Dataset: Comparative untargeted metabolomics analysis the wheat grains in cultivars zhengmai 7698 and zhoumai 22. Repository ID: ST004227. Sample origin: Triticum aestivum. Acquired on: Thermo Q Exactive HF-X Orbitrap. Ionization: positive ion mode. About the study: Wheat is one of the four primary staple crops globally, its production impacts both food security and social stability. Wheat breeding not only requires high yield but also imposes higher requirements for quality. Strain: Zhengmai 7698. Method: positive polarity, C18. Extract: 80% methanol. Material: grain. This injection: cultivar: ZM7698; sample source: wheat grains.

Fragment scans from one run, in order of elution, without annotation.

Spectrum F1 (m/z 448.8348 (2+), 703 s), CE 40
(84.9601,132), (158.9279,117)
(160.9234,492), (178.9343,125)
(188.9185,947), (206.9291,1000)
(214.9179,127), (215.8685,148)
(224.9396,437), (232.9285,243)
(318.8760,185), (319.1943,126)
(336.8866,748), (354.8973,479)
(425.2157,193), (425.7189,110)
(448.8338,136), (466.8434,103)

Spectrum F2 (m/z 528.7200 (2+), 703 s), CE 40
(84.9602,345), (86.0970,353)
(158.9279,400), (176.9383,131)
(186.9229,216), (204.9336,150)
(213.5045,128), (214.9177,320)
(232.9283,1000), (250.9388,451)
(310.9154,252), (328.9256,122)
(481.9358,676), (502.3306,156)
(528.7196,388), (575.5037,467)
(576.5064,137), (842.5225,281)

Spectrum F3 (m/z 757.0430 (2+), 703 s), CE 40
(109.9912,16), (125.0000,170)
(163.0153,30), (184.0734,1000)
(185.0770,41), (213.8186,67)
(283.1943,71), (300.9753,15)
(336.2211,89), (337.2227,14)
(354.2315,122), (355.2334,14)
(396.2412,41), (478.3292,32)
(502.3294,49), (628.4175,19)
(628.9241,19), (757.0422,174)

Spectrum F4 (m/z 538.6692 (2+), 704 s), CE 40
(84.9603,189), (158.9279,346)
(186.9229,378), (204.9334,221)
(214.9176,486), (232.9284,946)
(238.8943,186), (250.9388,368)
(256.9047,161), (362.2365,123)
(362.8862,152), (380.8972,115)
(474.8332,441), (492.1948,1000)
(492.8442,302), (493.1987,169)
(585.1445,990), (586.1469,150)

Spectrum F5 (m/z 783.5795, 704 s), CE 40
(60.0814,41), (71.0735,30)
(86.0969,241), (124.9999,181)
(136.9311,97), (146.9819,50)
(154.9417,100), (172.9523,49)
(184.0734,1000), (210.9677,60)
(228.9778,34), (317.1784,24)
(319.1941,48), (337.2066,35)
(455.1856,47), (461.2035,31)
(473.1973,105), (725.4958,33)

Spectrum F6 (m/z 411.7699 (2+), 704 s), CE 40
(69.0705,196), (81.0705,203)
(86.0970,397), (95.0860,212)
(97.0652,967), (109.0651,1000)
(109.1015,143), (125.0001,151)
(163.0155,159), (319.1946,620)
(320.1980,217), (321.2100,235)
(337.2049,412), (338.2072,138)
(339.2209,352), (502.3294,336)
(503.3316,193), (504.3438,323)

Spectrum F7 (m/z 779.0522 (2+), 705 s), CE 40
(125.0001,172), (136.9311,533)
(154.9416,420), (172.9525,113)
(184.0734,862), (192.9575,185)
(210.9679,347), (228.9786,128)
(319.1944,280), (337.2046,165)
(399.1607,66), (442.2021,74)
(455.1869,375), (456.1893,89)
(473.1974,1000), (474.2003,238)
(478.3280,95), (779.0500,112)

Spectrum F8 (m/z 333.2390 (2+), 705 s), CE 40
(56.9655,76), (57.0707,157)
(67.0550,60), (71.0861,94)
(81.0705,71), (84.9601,99)
(95.0861,71), (131.0016,77)
(158.9277,84), (214.1223,147)
(232.9283,125), (241.1110,299)
(259.1215,96), (313.2051,89)
(317.2418,62), (333.2372,1000)
(353.1999,197), (371.2097,92)

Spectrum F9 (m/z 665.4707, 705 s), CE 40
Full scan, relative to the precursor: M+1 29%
(56.9655,80), (84.9600,71)
(158.9278,93), (205.0760,103)
(214.9181,72), (232.9279,97)
(241.1113,290), (250.9375,55)
(255.1257,62), (259.1227,99)
(300.9409,68), (300.9815,80)
(353.1993,338), (367.2168,54)
(371.2108,205), (409.2240,124)
(409.2786,54), (665.4777,1000)

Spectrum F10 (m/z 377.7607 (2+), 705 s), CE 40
(56.9655,75), (57.0706,22)
(69.0341,20), (85.0290,26)
(97.0288,49), (98.9758,82)
(140.0230,23), (158.9280,19)
(158.9965,62), (214.9173,32)
(219.0181,20), (232.9287,36)
(233.9315,26), (241.6428,18)
(283.1944,82), (336.2209,50)
(354.2309,43), (377.7604,1000)

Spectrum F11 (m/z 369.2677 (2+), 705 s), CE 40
(56.9655,141), (84.9603,139)
(97.0288,43), (158.9282,51)
(213.5985,73), (213.6253,78)
(214.9171,42), (232.9281,133)
(250.9388,53), (317.1790,42)
(335.1626,46), (337.1841,94)
(337.2421,350), (338.2454,48)
(355.1966,74), (355.2516,1000)
(356.2562,141), (373.2621,196)

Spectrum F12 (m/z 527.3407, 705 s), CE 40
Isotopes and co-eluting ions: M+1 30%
(56.9654,67), (84.9601,1000)
(86.0969,40), (102.9706,54)
(158.9276,179), (162.9213,34)
(176.9388,61), (186.9222,81)
(204.9332,59), (214.9174,107)
(232.9279,288), (236.9212,37)
(250.9379,121), (300.9597,76)
(362.8858,41), (495.3131,114)
(513.3247,762), (527.3377,67)

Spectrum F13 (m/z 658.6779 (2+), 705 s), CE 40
(158.9280,417), (180.9575,141)
(186.9229,285), (214.9179,640)
(216.7812,584), (232.9285,1000)
(250.9386,378), (300.9487,136)
(319.1959,115), (362.8861,245)
(380.8937,196), (474.8311,348)
(492.8444,267), (502.3294,181)
(575.5009,257), (658.6689,117)
(741.8519,391), (842.5140,237)

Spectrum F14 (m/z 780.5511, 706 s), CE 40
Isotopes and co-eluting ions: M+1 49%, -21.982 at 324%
(55.0549,69), (57.0706,137)
(67.0549,186), (71.0735,110)
(71.0862,84), (81.0704,204)
(86.0969,722), (95.0859,178)
(124.9996,71), (136.9311,138)
(146.9817,1000), (154.9416,144)
(184.0733,254), (210.9680,82)
(473.1995,91), (597.4844,511)
(721.4774,468), (780.5585,514)

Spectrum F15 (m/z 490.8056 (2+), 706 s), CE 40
(84.9602,192), (158.9278,365)
(186.9228,295), (204.9336,119)
(213.5573,108), (214.9177,469)
(232.9283,1000), (250.9387,345)
(309.0885,96), (319.1945,179)
(337.2047,97), (344.8759,101)
(362.8859,473), (380.8965,296)
(467.2091,218), (467.7095,117)
(468.2169,572), (468.7197,129)

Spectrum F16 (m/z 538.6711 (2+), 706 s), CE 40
(84.9602,186), (158.9279,338)
(186.9229,345), (204.9335,205)
(214.0893,184), (214.9177,462)
(232.9283,1000), (238.8945,184)
(250.9386,376), (256.9044,159)
(362.2372,121), (362.8859,161)
(474.8330,393), (492.1945,964)
(492.8441,299), (493.1996,164)
(585.1446,963), (586.1493,179)

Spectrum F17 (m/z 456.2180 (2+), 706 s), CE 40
(84.9602,70), (109.0286,80)
(136.9312,152), (154.9417,170)
(172.9523,89), (298.9839,107)
(300.0844,206), (309.0893,292)
(309.5903,78), (313.2054,158)
(316.0967,76), (316.9943,91)
(319.1944,215), (337.2050,144)
(425.1522,155), (443.1624,172)
(456.2170,1000), (473.1298,93)

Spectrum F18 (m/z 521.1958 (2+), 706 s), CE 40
(84.9603,66), (213.8321,92)
(214.9184,55), (232.9283,65)
(274.0523,91), (313.2043,72)
(319.1947,196), (337.2050,111)
(447.1780,53), (449.1289,59)
(456.1833,66), (473.1293,53)
(475.1932,53), (498.1933,377)
(498.6955,157), (507.1986,1000)
(507.7006,391), (508.2022,66)

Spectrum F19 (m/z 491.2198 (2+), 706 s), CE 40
(84.9602,192), (158.9278,365)
(176.9384,83), (186.9227,305)
(204.9335,137), (214.9177,485)
(232.9282,1000), (246.9438,77)
(250.9388,375), (309.0894,96)
(319.1943,146), (337.2049,98)
(344.8755,108), (362.8858,499)
(380.8965,314), (467.7096,112)
(468.2165,597), (468.7191,266)

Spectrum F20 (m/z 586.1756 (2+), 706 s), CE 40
(84.9601,349), (86.0968,229)
(158.9281,299), (186.9236,239)
(192.8890,192), (214.0093,188)
(214.0340,577), (214.9173,326)
(220.8829,234), (232.9282,714)
(238.8939,481), (250.9379,240)
(256.9045,422), (319.1942,395)
(337.2036,273), (540.1688,190)
(563.1727,1000), (563.6730,367)

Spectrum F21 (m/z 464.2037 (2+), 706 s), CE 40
(81.0705,294), (86.0970,914)
(95.0861,270), (125.0000,263)
(163.0157,295), (236.9151,281)
(292.9052,299), (309.6233,290)
(310.9155,744), (313.2051,256)
(351.9787,289), (369.9892,400)
(425.1523,984), (440.7383,360)
(443.1630,1000), (502.3291,891)
(503.3327,265), (575.5045,310)

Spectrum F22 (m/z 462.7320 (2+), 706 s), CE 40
(81.0704,212), (86.0969,701)
(95.0860,192), (125.0000,221)
(163.0156,233), (292.9047,190)
(309.6230,216), (310.9151,543)
(313.2052,198), (328.9257,240)
(369.9887,312), (425.1522,740)
(440.7380,480), (443.1627,790)
(449.1474,224), (462.7352,288)
(502.3289,1000), (575.5030,354)

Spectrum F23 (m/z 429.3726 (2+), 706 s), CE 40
(69.0705,122), (71.0862,112)
(73.0474,140), (84.9602,240)
(91.0576,122), (95.0860,214)
(158.9275,260), (175.1126,110)
(186.9227,170), (206.9299,108)
(214.3128,183), (214.9178,190)
(232.9282,513), (250.9380,215)
(282.9060,244), (359.0287,216)
(411.3616,287), (429.3740,1000)

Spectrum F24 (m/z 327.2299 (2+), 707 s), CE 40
(56.9671,133), (67.0566,85)
(81.0722,103), (84.9621,79)
(95.0879,86), (131.0038,92)
(149.0146,94), (196.1116,144)
(197.1191,109), (213.4831,115)
(232.9284,122), (295.1946,220)
(313.2048,1000), (314.2084,90)
(317.1788,399), (319.1945,209)
(331.2155,306), (337.2043,147)

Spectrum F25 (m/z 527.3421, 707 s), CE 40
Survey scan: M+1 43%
(56.9656,68), (84.9602,1000)
(102.9707,55), (158.9280,129)
(186.9226,56), (204.9343,44)
(211.0281,30), (214.9178,90)
(232.9285,213), (236.9211,42)
(250.9389,99), (300.9701,46)
(362.8860,29), (366.8782,34)
(495.3145,134), (513.3254,733)
(514.3278,35), (527.3396,78)

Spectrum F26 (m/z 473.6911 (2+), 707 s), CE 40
(84.9602,201), (86.0969,109)
(158.9277,117), (186.9226,104)
(214.9177,137), (232.9283,320)
(238.8943,163), (250.9392,105)
(256.9048,133), (317.1780,100)
(350.2367,205), (362.2366,546)
(362.8857,132), (363.2391,101)
(447.1360,97), (473.6886,1000)
(585.1448,631), (586.1481,118)

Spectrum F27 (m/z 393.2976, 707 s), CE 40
(56.9656,92), (84.9602,351)
(97.0289,44), (98.9758,86)
(158.9279,517), (176.9386,141)
(186.9230,174), (204.9335,156)
(214.9178,235), (232.9283,887)
(246.9439,87), (250.9389,398)
(283.1945,80), (354.2312,40)
(366.2686,51), (377.7607,1000)
(378.2626,271), (393.2973,440)

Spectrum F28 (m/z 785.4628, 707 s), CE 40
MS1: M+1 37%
(86.0971,233), (118.9209,106)
(125.0000,181), (136.9312,914)
(154.9419,841), (172.9525,464)
(184.0736,1000), (185.0770,124)
(192.9580,191), (210.9679,501)
(228.9791,367), (319.1948,405)
(337.2052,342), (449.1981,214)
(455.1873,402), (473.1980,957)
(487.2160,84), (785.4579,496)

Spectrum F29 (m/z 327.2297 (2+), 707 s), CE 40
(56.9670,136), (67.0565,84)
(81.0722,87), (84.9620,82)
(95.0879,89), (131.0038,81)
(149.0123,91), (196.1117,154)
(197.1195,120), (213.3332,131)
(232.9281,124), (295.1946,242)
(313.2050,1000), (314.2091,86)
(317.1789,336), (319.1943,198)
(331.2153,285), (337.2048,128)

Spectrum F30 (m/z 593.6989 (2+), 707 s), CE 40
(84.9602,228), (86.0970,282)
(158.9278,422), (186.9229,259)
(204.9337,150), (213.3545,331)
(214.9178,466), (232.9283,1000)
(250.9390,400), (310.3100,283)
(310.9160,161), (362.8864,146)
(502.3291,130), (561.1449,153)
(575.5038,401), (593.7000,381)
(611.8942,630), (972.4767,142)

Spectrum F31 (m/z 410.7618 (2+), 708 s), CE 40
(69.0705,193), (81.0704,179)
(83.0861,113), (86.0969,267)
(95.0860,175), (97.0652,893)
(109.0651,1000), (109.1015,118)
(123.0806,104), (163.0155,117)
(232.9282,214), (319.1944,609)
(320.1981,112), (337.2049,438)
(339.2207,116), (387.1904,308)
(387.6920,137), (502.3289,373)

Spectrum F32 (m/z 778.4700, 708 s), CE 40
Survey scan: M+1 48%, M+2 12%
(86.0970,233), (118.9210,81)
(124.9999,140), (136.9311,771)
(154.9417,841), (172.9523,430)
(184.0736,573), (192.9577,183)
(210.9681,505), (228.9785,288)
(319.1944,364), (337.2048,257)
(399.1593,83), (442.2045,99)
(455.1871,521), (473.1975,1000)
(487.2112,71), (778.4645,665)

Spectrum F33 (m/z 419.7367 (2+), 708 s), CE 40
(84.9602,46), (98.9757,180)
(110.9757,117), (128.9860,67)
(214.6914,46), (217.5981,59)
(226.6037,162), (232.6038,65)
(233.6120,44), (235.6092,74)
(283.1948,83), (295.1943,50)
(396.7341,1000), (397.2360,405)
(397.7340,62), (405.7403,125)
(406.2407,50), (419.7365,221)

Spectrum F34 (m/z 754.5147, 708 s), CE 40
(56.9655,111), (109.9916,44)
(136.9315,32), (154.9420,35)
(213.9608,417), (213.9868,114)
(232.9284,72), (283.1948,134)
(300.9652,132), (301.2079,36)
(326.9734,33), (332.6776,30)
(336.2218,116), (354.2329,81)
(396.2427,249), (651.8510,33)
(754.5240,1000)

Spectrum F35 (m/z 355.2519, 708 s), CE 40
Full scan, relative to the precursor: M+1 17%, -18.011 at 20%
(56.9656,198), (71.9524,42)
(73.0475,84), (84.9603,96)
(91.0579,84), (158.9277,46)
(210.9227,35), (232.9281,40)
(268.9776,28), (284.9396,30)
(285.0089,65), (300.9574,36)
(323.1866,56), (323.2252,253)
(340.8803,34), (340.9298,58)
(341.2365,1000), (342.2393,83)

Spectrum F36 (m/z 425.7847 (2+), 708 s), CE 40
(83.0862,213), (84.9603,232)
(86.0969,632), (124.9999,187)
(158.9280,233), (163.0153,212)
(214.9175,189), (232.9281,534)
(250.9389,247), (319.1945,1000)
(320.1976,169), (337.2050,792)
(338.2086,128), (349.2425,176)
(367.2521,193), (502.3302,212)
(532.3757,720), (533.3811,183)

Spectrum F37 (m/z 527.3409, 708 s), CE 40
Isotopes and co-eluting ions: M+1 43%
(56.9656,60), (84.9602,1000)
(102.9708,47), (158.9281,118)
(176.9388,38), (186.9230,49)
(204.9334,41), (214.9180,71)
(232.9286,163), (236.9214,43)
(250.9386,87), (300.9807,38)
(362.8857,35), (366.8784,38)
(495.3159,140), (513.3253,835)
(514.3285,43), (527.3415,69)

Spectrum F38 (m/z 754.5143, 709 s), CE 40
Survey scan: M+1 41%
(56.9655,92), (136.9312,41)
(214.9170,36), (215.1230,373)
(232.9288,89), (250.9408,41)
(283.1957,107), (300.9776,67)
(301.2082,30), (336.2217,93)
(354.2329,118), (396.2426,189)
(472.4364,35), (754.5231,1000)

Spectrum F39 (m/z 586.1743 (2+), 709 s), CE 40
(84.9601,314), (86.0969,171)
(158.9276,256), (186.9229,254)
(192.8894,164), (213.5343,912)
(214.9175,308), (220.8843,194)
(232.9280,586), (238.8938,389)
(250.9383,313), (256.9054,321)
(300.9484,177), (319.1945,340)
(337.2045,244), (540.1672,184)
(563.1730,1000), (563.6727,416)

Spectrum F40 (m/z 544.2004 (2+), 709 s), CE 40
(84.9602,275), (158.9282,147)
(186.9224,143), (213.3415,540)
(214.9179,185), (232.9286,455)
(250.9383,143), (274.0518,102)
(300.9547,149), (319.1938,193)
(337.2041,113), (498.1947,278)
(498.6980,149), (507.1990,1000)
(507.6998,358), (508.2038,119)
(512.2984,121), (530.3029,385)

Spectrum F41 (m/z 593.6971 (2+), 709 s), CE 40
(84.9602,206), (86.0969,287)
(95.0859,135), (158.9278,393)
(186.9224,249), (204.9339,149)
(214.2199,137), (214.2466,171)
(214.9178,506), (232.9282,1000)
(250.9391,415), (310.3099,246)
(362.8878,142), (561.1473,146)
(575.5032,359), (593.6972,368)
(611.8939,568), (972.4707,139)

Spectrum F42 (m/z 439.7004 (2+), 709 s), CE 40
(67.0549,146), (95.0862,105)
(136.9313,267), (154.9417,233)
(172.9526,140), (210.9683,149)
(228.9791,112), (232.9281,107)
(319.1938,304), (337.2048,178)
(378.2090,987), (379.2120,179)
(416.6987,1000), (417.2002,421)
(417.7046,110), (455.1867,362)
(473.1973,747), (474.2018,151)

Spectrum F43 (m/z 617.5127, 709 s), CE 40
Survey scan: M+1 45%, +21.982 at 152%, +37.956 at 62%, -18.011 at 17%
(55.0549,12), (57.0703,13)
(67.0550,11), (81.0706,17)
(83.0858,10), (84.9602,14)
(95.0860,21), (109.1017,14)
(121.1011,17), (135.1162,11)
(137.1318,10), (186.9237,13)
(200.9153,10), (214.9185,11)
(232.9282,20), (300.9467,33)
(362.8827,10), (617.5085,1000)

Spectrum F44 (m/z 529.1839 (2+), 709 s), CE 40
(81.0706,148), (84.9603,313)
(86.0970,331), (95.0861,134)
(158.9279,405), (186.9229,227)
(204.9334,144), (214.9177,390)
(232.9284,1000), (250.9388,408)
(310.9153,265), (481.9365,726)
(506.1795,483), (506.6809,202)
(575.5032,374), (576.5083,140)
(577.5175,175), (842.5225,190)

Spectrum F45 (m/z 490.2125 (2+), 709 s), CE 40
(84.9602,218), (158.9278,362)
(176.9386,71), (186.9228,278)
(204.9333,127), (213.4882,122)
(214.9176,416), (232.9283,1000)
(246.9436,67), (250.9387,349)
(317.1789,66), (319.1941,84)
(344.8750,118), (362.8859,534)
(380.8966,345), (467.2092,293)
(467.7104,119), (468.2175,208)

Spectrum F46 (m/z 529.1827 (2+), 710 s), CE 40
(81.0704,169), (84.9602,306)
(86.0970,335), (95.0861,169)
(158.9278,384), (186.9229,228)
(204.9332,137), (214.9178,383)
(232.9283,1000), (250.9387,398)
(310.9161,227), (481.9359,703)
(506.1795,505), (506.6796,206)
(575.5035,349), (576.5073,127)
(577.5195,153), (842.5224,196)

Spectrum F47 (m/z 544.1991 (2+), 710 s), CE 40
(84.9603,278), (158.9284,166)
(186.9235,143), (214.9186,236)
(232.9286,447), (250.9382,194)
(300.9498,153), (313.2064,103)
(319.1948,183), (337.2062,128)
(362.8843,106), (498.1943,217)
(498.6964,116), (507.1989,1000)
(507.7014,316), (512.2959,133)
(516.3621,97), (530.3013,502)

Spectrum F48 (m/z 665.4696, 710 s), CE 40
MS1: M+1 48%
(56.9655,77), (92.9611,84)
(205.0759,144), (232.9262,112)
(241.1112,240), (259.1210,127)
(300.9782,208), (333.2654,101)
(353.1997,441), (371.2111,240)
(409.2285,169), (613.2404,82)
(665.4698,1000)

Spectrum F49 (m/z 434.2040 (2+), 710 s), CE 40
(84.9602,188), (136.9311,181)
(154.9420,138), (158.9272,145)
(186.9226,152), (204.9340,109)
(210.9677,114), (215.2148,266)
(232.9284,317), (264.0735,129)
(313.2043,117), (317.1781,183)
(410.7122,432), (411.2018,901)
(411.7041,416), (412.2086,1000)
(426.2065,157), (452.3578,223)

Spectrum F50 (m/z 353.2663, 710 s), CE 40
(56.9655,220), (70.9811,15)
(71.9524,42), (72.9602,16)
(84.9602,80), (97.9678,16)
(110.9754,35), (128.9856,23)
(158.9277,37), (215.1725,16)
(215.2112,35), (232.9274,41)
(241.1117,25), (321.2101,610)
(322.2134,65), (338.8849,17)
(339.2204,1000), (340.2234,120)

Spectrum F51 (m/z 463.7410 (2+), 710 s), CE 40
(67.0549,210), (81.0704,221)
(86.0969,655), (95.0860,208)
(125.0000,218), (163.0154,230)
(236.9149,205), (309.6227,228)
(310.9155,522), (328.9266,211)
(369.9889,302), (425.1523,679)
(440.7378,323), (443.1626,726)
(449.1503,198), (463.7410,1000)
(502.3289,716), (575.5038,281)

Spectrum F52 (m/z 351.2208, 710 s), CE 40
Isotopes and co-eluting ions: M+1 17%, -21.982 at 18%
(56.9649,154), (84.9602,101)
(90.9772,76), (110.9756,59)
(132.9286,106), (158.9282,49)
(160.9235,208), (178.9341,84)
(188.9187,180), (206.9292,329)
(214.8551,50), (224.9396,178)
(319.1944,1000), (320.1973,99)
(336.8869,185), (337.2050,727)
(338.2050,62), (351.2203,94)

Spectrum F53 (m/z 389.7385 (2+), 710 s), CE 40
(55.0549,269), (69.0705,286)
(81.0705,138), (83.0858,135)
(84.9601,297), (95.0859,154)
(136.9312,390), (154.9418,335)
(158.9276,189), (172.9526,138)
(210.9687,241), (213.8592,1000)
(232.9270,329), (250.9377,178)
(300.9787,200), (455.1854,203)
(473.1951,408), (474.2043,138)

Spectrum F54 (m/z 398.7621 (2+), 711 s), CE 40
(56.9655,159), (71.0736,82)
(86.0969,506), (125.0000,191)
(163.0156,195), (184.0737,68)
(213.9120,90), (313.2047,107)
(319.1942,1000), (320.1972,192)
(321.2097,149), (337.2047,635)
(338.2067,107), (339.2202,188)
(351.2202,60), (419.2563,62)
(478.3288,870), (479.3322,165)

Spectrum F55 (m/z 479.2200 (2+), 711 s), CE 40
(86.0952,90), (136.9290,70)
(154.9418,71), (163.0154,53)
(192.8887,72), (210.8992,68)
(298.9832,62), (300.0844,86)
(309.0892,140), (313.2055,70)
(319.1941,117), (337.2048,71)
(400.9464,69), (456.2168,1000)
(456.7187,426), (457.2223,95)
(473.1288,65), (575.5038,49)

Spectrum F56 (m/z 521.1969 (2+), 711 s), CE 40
(84.9603,87), (95.0862,50)
(214.9173,59), (232.9280,118)
(250.9380,53), (274.0517,86)
(313.2058,68), (319.1949,174)
(337.2052,126), (449.1262,50)
(456.1820,80), (473.1281,52)
(475.1943,54), (498.1931,360)
(498.6964,126), (507.1987,1000)
(507.7003,397), (508.2030,80)

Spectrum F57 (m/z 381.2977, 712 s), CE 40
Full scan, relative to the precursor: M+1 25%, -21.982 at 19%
(84.9602,400), (88.9531,95)
(158.9279,310), (162.9204,255)
(174.9003,122), (176.9380,85)
(186.9232,110), (190.9153,89)
(204.9335,111), (214.9175,125)
(218.9108,140), (232.9282,418)
(236.9210,465), (250.9387,213)
(254.9318,210), (354.2095,93)
(366.8787,107), (381.2984,1000)

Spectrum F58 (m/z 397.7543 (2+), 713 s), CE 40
(56.9656,132), (71.0736,64)
(84.9604,50), (86.0970,406)
(95.0859,45), (125.0000,139)
(163.0156,164), (184.0739,51)
(313.2051,103), (319.1945,1000)
(337.2049,718), (338.2390,58)
(351.2209,89), (366.2316,78)
(419.2560,47), (476.3127,74)
(478.3291,789), (502.3299,67)

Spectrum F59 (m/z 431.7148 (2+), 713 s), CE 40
(84.9603,99), (136.9312,108)
(154.9417,109), (172.9525,69)
(210.9677,72), (215.8873,65)
(319.1943,169), (337.2045,116)
(350.2366,90), (362.2372,119)
(408.7117,1000), (409.2133,432)
(409.7164,108), (422.7086,96)
(424.1922,109), (431.7145,386)
(442.2025,79), (473.1978,101)

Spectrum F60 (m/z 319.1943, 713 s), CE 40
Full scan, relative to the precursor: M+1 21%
(56.9655,251), (71.9524,56)
(84.9602,218), (110.9757,83)
(128.9861,49), (132.9286,68)
(158.9276,60), (160.9236,175)
(178.9339,81), (188.9183,81)
(206.9289,207), (218.8687,36)
(224.9395,141), (258.8795,45)
(260.1129,36), (294.8744,37)
(300.9643,73), (319.1942,1000)

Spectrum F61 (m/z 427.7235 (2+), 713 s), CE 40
(67.0549,125), (81.0702,164)
(83.0858,197), (84.9602,293)
(86.0968,148), (95.0858,122)
(98.9756,141), (158.9277,231)
(214.9179,136), (215.6071,492)
(232.9281,453), (250.9378,197)
(404.7206,1000), (405.2234,280)
(411.7456,198), (412.2073,152)
(413.7263,594), (414.2277,286)

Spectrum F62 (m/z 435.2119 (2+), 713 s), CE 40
(84.9603,175), (98.9755,118)
(158.9283,117), (186.9234,125)
(204.9338,104), (214.1373,335)
(226.6037,113), (232.9282,199)
(313.2045,107), (375.1874,157)
(396.7343,758), (397.2349,129)
(405.7412,142), (411.7064,174)
(412.2090,1000), (412.7104,448)
(419.7375,487), (426.2027,130)

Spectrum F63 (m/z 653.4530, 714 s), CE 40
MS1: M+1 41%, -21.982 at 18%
(79.0767,407), (90.8836,405)
(138.8559,460), (158.9288,566)
(300.9803,1000), (317.1777,557)
(319.1945,784), (507.0110,539)

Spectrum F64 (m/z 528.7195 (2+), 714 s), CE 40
(81.0704,143), (84.9603,541)
(86.0970,300), (95.0860,173)
(158.9279,346), (186.9228,214)
(214.9176,360), (215.5996,289)
(232.9282,1000), (250.9393,429)
(310.9151,162), (481.9355,525)
(506.1810,455), (514.3286,377)
(528.7196,249), (532.3401,246)
(575.5021,336), (842.5213,199)

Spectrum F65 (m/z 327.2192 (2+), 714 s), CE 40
(56.9656,170), (67.0548,78)
(81.0704,72), (84.9603,153)
(196.1124,89), (197.1195,101)
(215.0479,102), (232.9289,89)
(248.9009,86), (295.1950,228)
(312.8975,120), (313.2050,1000)
(314.2084,75), (317.1786,211)
(319.1947,136), (327.2240,184)
(331.2154,312), (337.2052,80)

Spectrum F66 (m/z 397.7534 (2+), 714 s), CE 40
(56.9655,121), (71.0736,60)
(84.9602,44), (86.0969,389)
(95.0859,46), (124.9999,138)
(163.0155,164), (184.0734,58)
(213.6222,46), (313.2044,91)
(319.1942,1000), (337.2047,673)
(351.2207,82), (366.2310,79)
(419.2551,46), (476.3135,58)
(478.3288,692), (502.3296,52)

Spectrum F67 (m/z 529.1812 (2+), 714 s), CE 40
(81.0704,143), (84.9602,323)
(86.0969,280), (95.0860,131)
(158.9278,391), (186.9229,210)
(204.9339,135), (213.5965,192)
(214.9180,388), (232.9282,1000)
(250.9387,400), (310.9163,190)
(481.9361,497), (483.1763,128)
(506.1797,499), (506.6805,200)
(575.5018,285), (842.5195,149)

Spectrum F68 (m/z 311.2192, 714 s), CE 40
(84.9602,171), (158.9279,58)
(172.8623,69), (179.8808,59)
(180.8880,136), (190.8723,252)
(197.8913,98), (208.8830,811)
(226.8935,615), (232.9285,101)
(236.8784,213), (254.8883,138)
(264.8727,1000), (265.8751,72)
(278.8879,113), (282.8831,339)
(297.0494,58), (311.2190,600)

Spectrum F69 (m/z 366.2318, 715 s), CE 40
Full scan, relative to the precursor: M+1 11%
(56.9655,83), (84.9602,660)
(90.9768,62), (158.9278,174)
(186.9226,74), (204.9344,51)
(206.9290,86), (214.9170,74)
(216.2247,78), (232.9281,268)
(250.9382,130), (318.2106,94)
(320.2262,207), (336.2206,198)
(338.2364,923), (339.2414,89)
(352.8571,68), (366.2312,1000)

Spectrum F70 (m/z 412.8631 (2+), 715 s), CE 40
(84.9604,466), (86.0969,392)
(97.0652,748), (109.0651,733)
(158.9279,369), (186.9232,298)
(214.9188,292), (232.9281,1000)
(236.9218,597), (250.9395,454)
(282.9050,928), (300.9626,493)
(319.1945,383), (321.2098,278)
(339.2200,424), (366.8809,376)
(384.8882,270), (504.3453,362)

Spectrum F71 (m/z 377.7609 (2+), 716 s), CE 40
(56.9655,75), (57.0706,26)
(84.9602,49), (85.0288,27)
(97.0287,57), (98.9756,81)
(158.9277,69), (158.9965,51)
(186.9226,36), (214.9178,39)
(232.9280,116), (233.9317,60)
(250.9385,50), (283.1941,85)
(336.2204,43), (354.2313,51)
(377.7601,1000), (398.2733,38)

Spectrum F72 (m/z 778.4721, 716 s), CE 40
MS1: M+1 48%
(61.9688,62), (74.0441,64)
(75.0748,59), (86.0969,254)
(118.9209,115), (124.9998,101)
(136.9311,834), (154.9419,816)
(172.9523,353), (184.0738,480)
(192.9579,200), (210.9681,455)
(228.9788,238), (300.9579,329)
(319.1941,499), (337.2046,198)
(455.1870,505), (473.1982,1000)

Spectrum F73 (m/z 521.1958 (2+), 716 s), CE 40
(84.9603,115), (158.9280,85)
(184.0744,113), (186.9241,84)
(214.9185,103), (215.0583,303)
(232.9278,219), (250.9384,120)
(274.0515,95), (300.9649,92)
(313.2064,77), (319.1949,193)
(337.2047,149), (498.1941,286)
(498.6946,169), (507.1984,1000)
(507.7008,411), (508.2020,77)

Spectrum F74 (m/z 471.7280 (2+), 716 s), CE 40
(67.0548,405), (81.0702,607)
(84.9600,460), (86.0969,787)
(95.0857,378), (217.6331,1000)
(232.9272,693), (270.8972,555)
(313.2061,363), (319.1917,418)
(326.8885,813), (385.9633,692)
(441.1225,491), (448.2277,401)
(448.7235,584), (449.2123,598)
(502.3282,799), (575.5028,820)
